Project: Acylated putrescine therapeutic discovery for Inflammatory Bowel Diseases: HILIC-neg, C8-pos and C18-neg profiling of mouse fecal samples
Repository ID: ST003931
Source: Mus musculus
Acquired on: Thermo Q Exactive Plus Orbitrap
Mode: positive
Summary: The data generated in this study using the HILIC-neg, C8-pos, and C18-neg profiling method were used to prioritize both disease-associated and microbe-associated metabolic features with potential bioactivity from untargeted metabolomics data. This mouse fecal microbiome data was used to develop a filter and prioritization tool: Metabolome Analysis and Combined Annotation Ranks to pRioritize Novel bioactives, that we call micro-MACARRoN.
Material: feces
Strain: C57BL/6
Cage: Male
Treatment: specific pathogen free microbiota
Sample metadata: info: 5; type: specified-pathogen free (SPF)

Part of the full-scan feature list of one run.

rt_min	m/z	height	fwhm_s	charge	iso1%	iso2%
4.22	455.327	1.2e6	4	2	57	-
4.22	499.353	1.2e6	4	2	55	-
4.22	433.314	9.4e5	4	2	53	-
4.22	241.216	3.2e5	12	1	16	14
4.22	543.379	8.5e5	4	1	20	-
4.22	946.527	2.9e5	4	1	57	23
4.22	247.226	5.1e5	10	-	-	-
4.22	582.342	3.3e5	4	1	44	-
4.22	326.268	2.8e5	5	1	18	-
4.23	340.282	1.3e6	3	1	20	-
4.23	291.252	4.2e5	10	1	19	-
4.23	257.211	1.2e6	3	1	16	8
4.23	275.221	9.1e5	3	1	19	-
4.23	351.252	3.7e5	3	1	25	-
4.23	308.279	3.2e5	10	1	17	-
4.23	510.286	3.1e5	4	1	26	-
4.24	273.206	5.7e5	8	1	19	-
4.24	329.211	3.3e5	5	-	-	-
4.25	310.237	1.1e6	4	1	20	-
4.25	253.216	5.2e5	6	1	17	-
4.25	599.368	4.3e5	3	1	35	-
4.25	502.316	2.9e5	3	1	32	-
4.26	371.326	1.3e6	7	1	26	-
4.26	393.307	4.8e5	6	1	24	-
4.27	335.164	9.1e5	6	1	20	5
4.27	357.146	6.0e5	6	-	-	-
4.27	469.324	3.5e5	5	2	44	-
4.27	255.279	2.7e5	7	-	-	-
4.28	342.336	8.1e5	8	1	22	-
4.28	366.299	5.7e5	10	1	23	-
4.29	388.281	2.7e5	8	-	-	-
4.30	459.356	5.1e5	3	1	33	-
4.30	468.388	2.8e5	7	1	25	-
4.30	437.373	1.1e6	4	1	29	-
4.30	356.288	3.4e5	6	-	-	-
4.31	467.384	3.8e5	4	-	-	-
4.32	390.321	1.2e6	6	1	25	-
4.32	572.400	9.5e5	4	2	64	-
4.32	373.294	7.3e5	7	1	26	-
4.32	550.888	6.8e5	4	-	-	-
4.32	483.308	6.5e5	11	-	-	-
4.32	398.326	5.0e5	6	-	-	-
4.32	403.232	4.8e5	5	1	22	-
4.32	431.808	4.4e5	5	-	-	-
4.32	374.362	4.1e5	3	-	-	-
4.32	425.214	2.9e5	5	-	-	-
4.32	464.358	2.8e5	3	1	24	-
4.32	616.425	2.7e5	4	1	26	-
4.33	287.221	1.2e6	5	1	21	-
4.33	374.343	3.8e5	3	1	29	-
4.33	237.221	7.2e5	5	-	-	-
4.33	594.412	5.8e5	4	2	68	-
4.33	862.609	5.6e5	5	1	43	15
4.33	309.203	4.4e5	5	-	-	-
4.34	528.374	1.3e6	5	2	61	-
4.34	550.387	1.2e6	4	1	21	-
4.34	284.331	9.8e5	3	1	21	-
4.34	462.836	4.7e5	5	-	-	-
4.34	404.337	3.5e5	7	1	26	-
4.34	318.264	3.2e5	5	1	20	-
4.34	602.899	2.9e5	4	2	50	-
4.34	484.311	2.3e5	7	-	-	-
4.34	310.310	3.0e5	10	-	-	-
4.35	702.350	3.1e5	3	1	42	-
4.35	504.320	2.6e5	3	-	-	-
4.35	432.309	2.4e5	5	2	41	-
4.35	462.334	9.2e5	5	1	18	-
4.35	375.253	3.1e5	5	1	31	-
4.36	624.912	2.2e5	5	2	72	-
4.37	443.351	3.7e5	9	1	34	-
4.38	468.308	2.2e5	3	1	31	-
4.40	346.277	4.6e5	14	-	-	-
4.40	368.259	5.5e5	10	-	-	-
4.41	497.323	7.2e5	12	-	-	-
4.42	451.389	4.0e5	3	1	32	-
4.42	498.345	3.1e5	5	2	64	-
4.42	297.082	3.4e5	7	-	-	-
4.42	328.321	3.0e5	7	1	22	-
4.43	285.242	6.3e5	8	1	20	-
4.43	475.340	2.6e5	5	-	-	-
4.43	498.327	2.4e5	8	-	-	-
4.43	545.239	2.7e5	6	1	32	-
4.44	453.297	7.4e5	5	1	34	-
4.44	328.266	6.8e5	14	-	-	-
4.44	346.331	4.7e5	6	1	25	-
4.44	343.226	2.4e5	4	-	-	-
4.44	339.268	1.3e6	3	1	24	-
4.44	628.363	1.1e6	3	1	39	-
4.44	370.331	8.9e5	4	1	20	-
4.44	392.313	7.3e5	16	1	27	-
4.44	483.269	4.6e5	4	1	32	-
4.44	457.330	4.4e5	6	1	24	-
4.44	299.221	4.4e5	9	1	22	-
4.44	413.304	3.5e5	3	1	29	-
4.44	439.320	3.2e5	6	-	-	-
4.44	518.323	3.1e5	3	1	35	-
4.44	393.299	2.9e5	2	-	-	-
4.44	311.257	2.6e5	5	-	-	-
4.44	623.408	2.4e5	3	-	-	-
4.44	478.292	2.4e5	3	1	34	-
4.44	477.252	2.4e5	3	-	-	-
4.44	823.539	2.3e5	2	1	50	-
4.44	567.221	2.2e5	6	1	32	-
4.45	308.294	2.7e5	7	1	24	-
4.45	272.258	9.4e5	6	1	19	-
4.45	451.352	5.5e5	3	1	26	-
4.45	713.531	4.6e5	3	1	39	-
4.45	328.284	4.2e5	4	1	23	-
4.45	631.920	3.5e5	5	2	72	-
4.45	431.256	2.8e5	3	1	29	-
4.45	691.550	2.7e5	3	1	48	-
4.45	559.255	2.3e5	5	1	32	-
4.45	624.437	2.3e5	3	-	-	-
4.45	500.259	2.2e5	3	-	-	-
4.46	280.235	7.4e5	4	-	-	-
4.46	448.341	3.6e5	4	-	-	-
4.46	389.111	3.3e5	6	-	-	-
4.46	711.516	2.4e5	2	1	37	-
4.46	261.242	3.3e5	6	-	-	-
4.46	491.267	2.8e5	4	-	-	-
4.46	448.363	2.2e5	3	-	-	-
4.47	579.407	1.1e6	5	2	63	-
4.47	529.457	4.2e5	4	-	-	-
4.47	245.226	3.1e5	6	1	26	-
4.47	920.650	2.2e5	4	-	-	-
4.47	557.395	1.3e6	5	2	56	-
4.47	372.347	1.2e6	17	1	27	-
4.47	601.420	8.9e5	5	2	63	-
4.47	645.446	2.9e5	5	-	-	-
4.47	404.337	2.6e5	7	-	-	-
4.47	389.268	2.4e5	3	-	-	-
4.47	535.382	1.3e6	5	2	59	-
4.47	316.284	1.2e6	8	1	21	-
4.47	491.355	7.8e5	5	-	-	-
4.47	469.844	6.5e5	6	2	34	-
4.47	623.433	5.8e5	4	2	66	-
4.47	402.357	4.7e5	4	1	27	-
4.48	513.870	7.2e5	5	2	36	-
4.48	330.300	6.0e5	10	-	-	-
4.48	534.322	2.5e5	3	1	33	-
4.48	264.240	3.1e5	6	-	-	-
4.49	469.342	1.2e6	6	-	-	-
4.49	294.240	3.9e5	7	1	17	-
4.49	513.369	1.3e6	5	-	-	-
4.49	344.352	8.3e5	10	1	26	-
4.49	300.261	6.0e5	8	-	-	-
4.49	491.857	4.2e5	5	2	33	-
4.49	653.933	3.4e5	4	1	34	-
4.49	434.362	2.8e5	4	1	33	-
4.49	388.251	2.7e5	4	-	-	-
4.50	284.294	6.0e5	6	1	21	-
4.51	654.434	2.2e5	4	2	53	-
4.51	634.452	1.3e6	9	-	-	-
4.51	494.323	2.6e5	5	1	25	-
4.51	473.324	2.6e5	9	-	-	-
4.51	340.284	2.1e5	6	-	-	-
4.52	331.224	5.9e5	6	1	27	-
4.52	398.298	4.7e5	7	1	17	-
4.52	429.297	4.4e5	6	-	-	-
4.52	463.302	2.1e5	7	-	-	-
4.52	344.316	7.3e5	6	1	25	-
4.52	441.321	5.1e5	7	1	34	-
4.53	450.357	2.9e5	5	-	-	-
4.53	441.372	7.7e5	4	1	40	-
4.53	409.271	4.7e5	4	1	31	-
4.53	481.365	4.7e5	4	1	41	-
4.53	387.289	3.0e5	3	1	25	-
4.53	423.362	2.9e5	3	-	-	-
4.53	422.347	2.3e5	7	-	-	-
4.54	349.180	5.4e5	6	1	21	-
4.54	227.127	4.3e5	6	-	-	-
4.54	409.331	3.3e5	4	-	-	-
4.54	466.373	2.3e5	8	1	29	-
4.54	431.312	7.6e5	6	1	29	-
4.54	237.163	4.5e5	5	-	-	-
4.54	371.162	4.5e5	6	1	19	-
4.54	419.276	3.1e5	6	1	38	-
4.55	253.252	3.0e5	5	1	20	-
4.55	549.379	2.3e5	5	-	-	-
4.56	527.366	3.3e5	6	2	49	-
4.56	400.342	8.2e5	3	1	25	-
4.56	368.315	6.2e5	8	1	27	-
4.56	440.277	4.1e5	5	-	-	-
4.57	465.297	3.3e5	11	-	-	-
4.57	766.530	2.3e5	5	-	-	-
4.58	678.478	6.9e5	9	1	39	-
4.58	390.297	4.7e5	7	-	-	-
4.58	322.274	2.9e5	4	1	23	-
4.58	237.075	9.1e5	47	-	-	-
4.58	722.504	3.7e5	10	1	40	-
4.59	635.455	5.3e5	8	1	24	-
4.59	449.154	4.9e5	11	-	-	-
4.59	363.289	3.2e5	8	1	23	-
4.59	252.045	2.6e5	10	-	-	-
4.59	385.271	2.4e5	3	1	23	-
4.59	660.941	3.0e5	6	1	44	-
4.59	336.287	2.2e5	5	1	25	-
4.60	497.360	1.2e6	3	-	-	-
4.60	238.067	4.1e5	47	-	-	-
4.60	401.268	3.6e5	6	1	29	-
4.60	482.323	3.1e5	4	1	26	-
4.61	309.240	3.4e5	8	1	19	-
4.61	288.922	3.1e5	33	-	-	-
4.61	492.405	2.8e5	3	1	25	-
4.61	661.443	2.6e5	5	-	-	-
4.61	674.467	2.5e5	5	2	70	-
4.62	498.363	8.2e5	7	1	16	-
4.62	302.937	2.1e5	33	-	-	-
4.62	564.403	1.3e6	6	-	-	-
4.62	608.930	7.6e5	6	-	-	-
4.63	652.454	5.0e5	5	2	78	-
4.63	422.324	2.6e5	9	1	32	-
4.63	608.429	1.1e6	6	1	28	-
4.63	630.442	8.7e5	6	2	61	-
4.64	586.416	1.3e6	5	2	57	-
4.64	564.904	7.6e5	6	2	41	-
4.64	542.891	6.6e5	6	2	40	-
4.64	498.865	3.5e5	7	-	-	-
4.64	346.331	6.5e5	3	1	21	-
4.64	683.456	3.5e5	4	-	-	-
4.65	520.376	5.6e5	5	2	64	-
4.65	455.313	2.9e5	6	1	42	-
4.66	542.389	1.2e6	5	-	-	-
4.66	379.284	4.4e5	3	1	23	-
4.66	682.954	3.9e5	5	1	44	-
4.66	269.247	5.3e5	9	1	20	-
4.66	295.226	3.0e5	4	-	-	-
4.66	391.224	2.5e5	4	1	42	-
4.66	466.303	2.3e5	9	-	-	-
4.67	476.373	3.5e5	4	1	35	-
4.67	463.361	3.4e5	3	-	-	-
4.67	455.193	2.7e5	3	-	-	-
4.67	445.331	2.6e5	5	-	-	-
4.68	462.357	1.1e6	3	-	-	-
4.68	261.221	4.6e5	4	1	28	-
4.68	335.257	4.3e5	4	1	18	-
4.68	671.537	3.4e5	3	1	43	-
4.68	393.222	3.4e5	3	1	21	-
4.68	653.478	2.7e5	3	-	-	-
4.68	229.216	6.6e5	3	1	19	-
4.68	384.259	3.3e5	6	-	-	-
4.69	360.291	1.1e6	4	1	20	-
4.69	630.511	5.0e5	3	1	49	-
4.69	387.205	4.7e5	4	1	23	-
4.69	365.246	3.1e5	5	-	-	-
4.69	635.466	9.7e5	3	1	37	7
4.69	351.231	7.8e5	5	1	19	-
4.69	384.310	6.4e5	9	1	25	-
4.69	342.212	3.9e5	6	-	-	-
4.69	345.279	3.6e5	3	-	-	-
4.69	359.295	3.3e5	3	-	-	-
4.69	452.283	3.1e5	4	1	30	-
4.69	422.311	2.8e5	7	-	-	-
4.69	401.220	2.7e5	4	-	-	-
4.69	329.249	2.4e5	3	-	-	-
4.69	369.242	2.3e5	3	-	-	-
4.69	586.334	2.3e5	4	-	-	-
4.70	350.303	5.2e5	5	1	28	-
4.70	704.967	2.4e5	4	2	64	-
4.70	409.331	2.3e5	3	-	-	-
4.70	328.320	1.0e6	4	1	25	5
4.70	513.419	5.3e5	8	-	-	-
4.70	625.501	5.1e5	3	1	52	-
4.70	457.239	2.4e5	3	-	-	-
4.70	227.200	2.3e5	5	-	-	-
4.71	332.315	8.2e5	3	1	22	-
4.71	542.323	7.8e5	6	1	30	-
4.71	363.310	7.4e5	7	-	-	-
4.71	310.310	3.5e5	4	-	-	-
4.71	345.237	3.4e5	4	1	21	-
4.71	407.336	2.8e5	7	-	-	-
4.71	600.411	2.5e5	4	2	65	-
4.71	427.266	5.3e5	8	1	24	-
4.71	478.292	5.2e5	3	1	27	-
4.71	379.237	3.5e5	5	1	31	-
4.71	536.338	3.4e5	4	1	35	-
4.71	292.284	2.6e5	5	-	-	-
4.72	275.258	9.2e5	6	1	22	-
4.72	247.242	7.8e5	5	1	21	-
4.72	319.284	6.4e5	7	-	-	-
4.72	301.273	4.6e5	3	1	26	-
4.72	336.310	8.1e5	7	1	19	-
4.72	395.276	2.5e5	3	1	23	-
4.72	556.387	3.3e5	5	2	62	-
4.73	426.357	1.1e6	6	1	31	-
4.73	472.363	5.7e5	8	-	-	-
4.74	578.400	3.0e5	5	2	58	-
4.75	584.394	2.9e5	3	1	30	-
4.75	666.449	2.8e5	5	2	90	-
4.75	467.279	2.3e5	5	1	42	-
4.76	337.200	1.2e6	3	1	20	-
4.76	527.316	4.0e5	4	-	-	-
4.76	569.339	3.7e5	3	1	36	-
4.76	558.379	3.3e5	3	1	38	-
4.76	556.441	8.4e5	8	-	-	-
4.76	428.337	7.3e5	9	1	26	-
4.76	523.245	6.0e5	3	1	37	-
4.76	511.285	3.8e5	3	1	34	-
4.76	479.313	3.2e5	11	-	-	-
4.76	311.257	2.2e5	7	-	-	-
4.76	425.366	8.0e5	7	-	-	-
4.76	600.467	3.7e5	9	1	39	-
4.77	453.318	4.0e5	4	1	22	-
4.77	689.962	3.6e5	5	2	80	-
4.77	557.445	2.8e5	8	-	-	-
4.77	351.250	2.2e5	8	1	27	-
4.78	487.339	2.5e5	5	1	39	-
4.79	637.951	6.2e5	6	-	-	-
4.79	358.241	1.3e6	6	1	23	5
4.79	659.462	6.5e5	6	2	84	-
4.79	363.196	3.6e5	6	1	21	-
4.79	456.332	2.7e5	7	-	-	-
4.80	501.354	5.8e5	9	-	-	-
4.80	681.475	3.9e5	6	2	68	-
4.80	365.305	3.4e5	5	1	30	-
4.80	421.340	2.7e5	4	-	-	-
4.80	399.358	5.4e5	7	1	27	-
4.80	385.178	2.5e5	6	1	21	-
4.80	527.384	3.2e5	8	-	-	-
4.81	615.437	1.1e6	5	2	70	-
4.81	481.329	5.5e5	4	1	29	-
4.81	312.362	4.2e5	3	1	23	-
4.81	572.414	2.2e5	6	-	-	-
4.81	637.449	1.0e6	5	1	30	-
4.81	711.975	4.4e5	5	2	70	-
4.81	617.387	2.4e5	6	-	-	-
4.82	252.045	2.7e5	12	-	-	-
4.83	593.423	1.2e6	6	2	68	-
4.83	571.410	9.9e5	6	2	66	-
4.83	237.075	9.1e5	13	-	-	-
4.83	238.067	3.9e5	13	-	-	-
4.83	549.397	3.8e5	6	2	69	-
4.84	390.267	2.5e5	6	-	-	-
4.87	410.374	3.7e5	5	1	23	-
4.87	586.309	2.5e5	4	-	-	-
4.88	362.245	2.5e5	3	-	-	-
4.88	519.325	9.4e5	4	-	-	-
4.88	629.432	2.4e5	6	2	63	-
4.88	449.154	4.7e5	12	-	-	-
4.88	695.470	2.4e5	6	1	31	-
4.89	314.341	1.1e6	4	1	22	-
4.89	417.336	2.5e5	11	1	31	-
4.89	457.328	1.2e6	7	1	27	-
4.89	607.420	2.5e5	6	2	76	-
4.90	408.344	8.1e5	6	1	25	-
4.90	285.221	2.6e5	5	-	-	-
4.91	585.408	2.9e5	6	2	75	-
4.92	376.318	1.1e6	9	-	-	-
4.92	302.245	2.6e5	4	-	-	-
4.93	280.263	6.8e5	7	1	20	-
4.93	719.484	3.0e5	6	-	-	-
4.94	429.318	4.8e5	4	-	-	-
4.94	374.362	4.4e5	3	1	36	-
4.94	718.983	3.1e5	5	-	-	-
4.95	392.313	4.1e5	8	1	26	-
4.95	404.265	2.8e5	9	-	-	-
4.95	419.236	2.2e5	9	1	30	-
4.95	465.000	2.2e5	3	-	-	-
4.96	693.527	3.6e5	4	1	48	-
4.96	348.311	3.4e5	6	1	26	-
4.96	403.304	2.6e5	5	1	28	-
4.96	575.211	2.6e5	4	-	-	-
4.96	710.496	3.3e5	5	-	-	-
4.96	509.270	3.1e5	4	-	-	-
4.96	701.513	2.6e5	3	-	-	-
4.97	403.262	1.1e6	9	-	-	-
4.97	397.310	9.2e5	5	-	-	-
4.97	334.294	8.7e5	3	1	17	-
4.97	775.600	6.3e5	3	1	50	-
4.97	411.326	5.3e5	5	-	-	-
4.97	748.589	4.5e5	3	1	47	-
4.97	469.292	3.2e5	4	1	21	-
4.97	438.393	2.6e5	3	1	29	-
4.97	731.542	1.1e6	3	1	50	-
4.97	281.247	7.9e5	4	1	18	-
4.97	350.326	7.6e5	10	-	-	-
4.97	439.236	7.6e5	4	1	30	-
4.97	738.532	7.3e5	3	-	-	-
4.97	688.483	6.9e5	5	1	30	-
4.97	430.389	6.0e5	4	1	27	-
4.97	445.253	4.6e5	5	1	32	-
4.97	507.224	4.6e5	4	1	29	-
4.97	504.315	4.5e5	3	1	24	-
4.97	733.577	3.7e5	2	-	-	-
4.97	710.997	2.6e5	6	2	55	-
4.97	381.280	2.5e5	3	-	-	-
4.97	430.332	2.4e5	3	-	-	-
4.97	494.350	2.2e5	5	3	109	-
4.98	526.431	1.1e6	10	1	29	-
4.98	453.252	3.2e5	4	1	35	-
4.98	556.405	2.6e5	7	-	-	-
4.98	416.317	2.6e5	3	1	35	-
4.98	521.239	2.2e5	4	-	-	-
4.98	644.457	9.5e5	6	2	78	-
4.98	421.272	9.3e5	5	1	26	-
4.98	417.278	4.4e5	7	1	32	-
4.98	740.995	4.0e5	6	2	87	-
4.98	265.252	3.9e5	3	1	24	-
4.98	755.500	2.3e5	3	1	60	-
4.99	570.457	5.1e5	10	-	-	-
